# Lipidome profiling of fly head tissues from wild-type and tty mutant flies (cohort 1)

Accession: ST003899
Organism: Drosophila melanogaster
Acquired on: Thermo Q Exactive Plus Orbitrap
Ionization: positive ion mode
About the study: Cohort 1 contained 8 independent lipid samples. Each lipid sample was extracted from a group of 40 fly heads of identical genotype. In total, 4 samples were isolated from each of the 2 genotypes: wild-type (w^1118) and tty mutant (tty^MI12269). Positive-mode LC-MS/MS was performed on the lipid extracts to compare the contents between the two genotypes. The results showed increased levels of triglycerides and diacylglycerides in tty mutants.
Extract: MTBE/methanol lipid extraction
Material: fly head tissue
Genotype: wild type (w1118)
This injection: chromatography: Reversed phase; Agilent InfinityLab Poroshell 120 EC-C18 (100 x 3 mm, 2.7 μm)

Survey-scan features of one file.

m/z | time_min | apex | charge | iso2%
392.264 | 12.61 | 9.3e4 | - | -
656.482 | 12.61 | 8.9e4 | - | -
553.510 | 12.61 | 8.2e4 | - | -
563.916 | 12.61 | 6.8e4 | - | -
374.326 | 12.61 | 6.8e4 | - | -
816.556 | 12.61 | 6.4e4 | - | -
399.347 | 12.62 | 4.7e5 | - | -
634.895 | 12.62 | 4.6e5 | 1 | -
431.179 | 12.62 | 2.4e5 | 1 | -
518.422 | 12.62 | 1.6e5 | - | -
644.402 | 12.62 | 1.5e5 | - | -
648.459 | 12.62 | 1.3e5 | - | -
408.311 | 12.62 | 1.2e5 | - | -
495.345 | 12.62 | 1.2e5 | - | -
558.509 | 12.62 | 7.7e4 | - | -
615.486 | 12.62 | 7.3e4 | - | -
451.378 | 12.62 | 5.9e4 | - | -
381.336 | 12.62 | 5.8e4 | - | -
441.385 | 12.63 | 1.2e5 | - | -
516.462 | 12.63 | 7.6e4 | - | -
492.194 | 12.63 | 7.4e4 | - | -
682.525 | 12.63 | 5.9e4 | - | -
1081.699 | 12.63 | 5.5e4 | - | -
552.507 | 12.64 | 3.2e5 | - | -
897.595 | 12.64 | 1.0e5 | - | -
413.341 | 12.64 | 7.8e4 | - | -
371.204 | 12.64 | 5.7e4 | - | -
635.397 | 12.65 | 3.5e5 | - | -
387.326 | 12.65 | 3.1e5 | - | -
545.497 | 12.65 | 8.5e4 | - | -
318.191 | 12.65 | 7.9e4 | - | -
524.303 | 12.65 | 7.5e4 | - | -
929.585 | 12.65 | 6.3e4 | - | -
888.651 | 12.65 | 5.6e4 | - | -
775.531 | 12.66 | 5.0e5 | 1 | -
740.500 | 12.66 | 1.1e5 | - | -
356.352 | 12.66 | 6.0e4 | - | -
883.579 | 12.66 | 5.6e4 | - | -
492.456 | 12.66 | 5.0e4 | - | -
655.478 | 12.67 | 2.6e5 | - | -
482.457 | 12.67 | 2.0e5 | 1 | -
778.558 | 12.67 | 1.6e5 | - | -
723.517 | 12.67 | 1.0e5 | - | -
654.530 | 12.67 | 9.7e4 | - | -
793.567 | 12.67 | 9.3e4 | - | -
450.277 | 12.67 | 7.8e4 | - | -
309.315 | 12.67 | 6.5e4 | - | -
830.491 | 12.67 | 6.2e4 | - | -
459.395 | 12.67 | 6.2e4 | - | -
820.958 | 12.67 | 5.5e4 | - | -
526.410 | 12.67 | 5.3e4 | - | -
840.536 | 12.68 | 1.0e5 | - | -
363.304 | 12.68 | 8.4e4 | - | -
314.305 | 12.68 | 7.2e4 | - | -
393.291 | 12.68 | 7.1e4 | - | -
349.346 | 12.68 | 5.5e4 | - | -
411.419 | 12.68 | 1.0e5 | - | -
400.254 | 12.68 | 8.0e4 | - | -
776.520 | 12.69 | 3.9e5 | - | -
663.507 | 12.69 | 3.0e5 | 1 | -
892.591 | 12.69 | 1.2e5 | 1 | -
413.362 | 12.69 | 1.1e5 | - | -
501.390 | 12.69 | 1.0e5 | - | -
399.178 | 12.69 | 9.0e4 | - | -
388.329 | 12.69 | 7.7e4 | - | -
625.890 | 12.69 | 7.3e4 | - | -
424.297 | 12.69 | 6.9e4 | - | -
589.948 | 12.69 | 6.7e4 | - | -
580.529 | 12.69 | 6.2e4 | - | -
898.599 | 12.69 | 6.2e4 | - | -
740.543 | 12.70 | 3.2e5 | - | -
688.481 | 12.70 | 2.7e5 | - | -
819.557 | 12.70 | 2.7e5 | 1 | -
857.586 | 12.70 | 1.1e5 | - | -
794.553 | 12.70 | 9.6e4 | - | -
904.591 | 12.70 | 8.7e4 | - | -
775.567 | 12.70 | 7.3e4 | - | -
449.912 | 12.70 | 7.2e4 | - | -
404.410 | 12.70 | 6.7e4 | - | -
502.410 | 12.70 | 6.0e4 | - | -
322.186 | 12.70 | 5.7e4 | - | -
405.300 | 12.70 | 5.6e4 | - | -
418.425 | 12.71 | 2.1e5 | - | -
392.401 | 12.71 | 1.3e5 | - | -
464.446 | 12.71 | 1.0e5 | - | -
398.399 | 12.71 | 7.8e4 | - | -
595.472 | 12.71 | 7.4e4 | - | -
331.299 | 12.71 | 6.9e4 | - | -
548.613 | 12.71 | 6.8e4 | - | -
386.363 | 12.71 | 6.3e4 | - | -
395.349 | 12.72 | 5.2e5 | 1 | -
842.575 | 12.72 | 1.3e5 | - | -
708.457 | 12.72 | 1.0e5 | 1 | -
825.549 | 12.72 | 9.5e4 | - | -
566.522 | 12.72 | 8.6e4 | - | -
742.478 | 12.72 | 7.8e4 | - | -
385.415 | 12.72 | 7.6e4 | - | -
645.497 | 12.73 | 3.5e5 | 1 | -
407.388 | 12.73 | 1.5e5 | - | -
741.546 | 12.73 | 1.4e5 | - | -
675.478 | 12.73 | 1.4e5 | - | -
594.944 | 12.73 | 1.3e5 | - | -
801.941 | 12.73 | 1.3e5 | - | -
638.466 | 12.73 | 1.2e5 | - | -
824.483 | 12.73 | 8.8e4 | - | -
394.318 | 12.73 | 5.1e4 | - | -
758.473 | 12.74 | 3.2e5 | 1 | -
367.227 | 12.74 | 1.3e5 | - | -
445.368 | 12.74 | 7.8e4 | - | -
361.184 | 12.74 | 7.0e4 | - | -
642.494 | 12.74 | 6.6e4 | - | -
675.507 | 12.74 | 5.4e5 | 1 | -
579.526 | 12.74 | 3.5e5 | - | -
777.524 | 12.74 | 2.0e5 | - | -
396.334 | 12.74 | 1.7e5 | - | -
551.295 | 12.74 | 1.3e5 | 1 | -
535.300 | 12.74 | 1.2e5 | - | -
526.410 | 12.74 | 1.2e5 | - | -
368.235 | 12.74 | 1.1e5 | - | -
569.305 | 12.74 | 1.0e5 | - | -
805.643 | 12.74 | 8.0e4 | - | -
530.442 | 12.74 | 5.5e4 | - | -
812.539 | 12.75 | 2.8e5 | - | -
800.543 | 12.75 | 1.7e5 | - | -
714.551 | 12.75 | 1.7e5 | - | -
424.415 | 12.75 | 9.6e4 | - | -
431.352 | 12.75 | 8.4e4 | - | -
355.357 | 12.75 | 7.8e4 | - | -
514.447 | 12.75 | 7.4e4 | - | -
393.409 | 12.75 | 5.3e4 | - | -
674.475 | 12.76 | 2.8e5 | - | -
565.911 | 12.76 | 2.6e5 | - | -
638.433 | 12.76 | 1.3e5 | - | -
828.537 | 12.76 | 9.1e4 | - | -
536.613 | 12.76 | 8.4e4 | - | -
435.314 | 12.76 | 6.6e4 | - | -
801.597 | 12.76 | 6.4e4 | - | -
771.514 | 12.77 | 2.6e5 | - | -
551.328 | 12.77 | 2.4e5 | - | -
801.550 | 12.77 | 1.7e5 | - | -
892.981 | 12.77 | 1.1e5 | - | -
591.947 | 12.77 | 8.8e4 | - | -
362.339 | 12.77 | 8.5e4 | - | -
802.444 | 12.77 | 8.0e4 | - | -
835.580 | 12.77 | 7.0e4 | - | -
322.186 | 12.77 | 5.4e4 | - | -
395.331 | 12.78 | 5.4e5 | - | -
813.546 | 12.78 | 1.3e5 | - | -
843.578 | 12.78 | 9.4e4 | - | -
657.495 | 12.78 | 9.2e4 | - | -
729.024 | 12.78 | 9.1e4 | - | -
621.974 | 12.78 | 8.7e4 | - | -
636.404 | 12.78 | 7.6e4 | - | -
525.434 | 12.78 | 5.1e4 | - | -
759.454 | 12.79 | 1.2e5 | - | -
533.356 | 12.79 | 1.0e5 | 2 | -
652.449 | 12.79 | 1.0e5 | - | -
819.953 | 12.79 | 9.6e4 | - | -
568.355 | 12.79 | 8.9e4 | - | -
374.399 | 12.79 | 7.1e4 | - | -
716.566 | 12.79 | 6.6e4 | - | -
768.494 | 12.80 | 1.6e5 | - | -
565.519 | 12.80 | 1.6e5 | - | -
318.191 | 12.80 | 7.6e4 | - | -
904.591 | 12.80 | 6.6e4 | - | -
646.480 | 12.80 | 5.6e4 | - | -
684.457 | 12.81 | 4.4e5 | 1 | -
845.572 | 12.81 | 1.9e5 | 1 | -
831.658 | 12.81 | 1.6e5 | 1 | -
552.332 | 12.81 | 9.2e4 | - | -
893.482 | 12.81 | 8.0e4 | - | -
735.476 | 12.81 | 1.1e5 | - | -
368.380 | 12.81 | 9.8e4 | - | -
521.456 | 12.82 | 2.4e5 | 1 | -
524.431 | 12.82 | 1.4e5 | - | -
700.905 | 12.82 | 1.0e5 | - | -
820.454 | 12.82 | 9.7e4 | - | -
844.569 | 12.83 | 4.1e5 | - | -
685.551 | 12.83 | 1.7e5 | - | -
571.472 | 12.83 | 7.4e4 | - | -
785.533 | 12.83 | 6.5e4 | - | -
324.217 | 12.83 | 5.5e4 | - | -
885.546 | 12.84 | 4.8e5 | 1 | -
367.376 | 12.84 | 3.9e5 | - | -
684.541 | 12.84 | 2.2e5 | - | -
512.431 | 12.84 | 1.9e5 | - | -
735.582 | 12.84 | 9.0e4 | - | -
566.913 | 12.84 | 6.0e4 | - | -
803.538 | 12.85 | 4.4e5 | - | -
878.619 | 12.85 | 2.8e5 | 1 | -
734.472 | 12.85 | 2.7e5 | - | -
784.565 | 12.85 | 1.9e5 | - | -
740.939 | 12.85 | 1.3e5 | - | -
729.913 | 12.85 | 1.1e5 | 1 | -
847.569 | 12.85 | 1.0e5 | 1 | -
444.274 | 12.85 | 9.9e4 | - | -
818.645 | 12.85 | 8.0e4 | - | -
450.333 | 12.85 | 6.4e4 | - | -
602.496 | 12.85 | 5.9e4 | - | -
674.557 | 12.86 | 3.7e5 | - | -
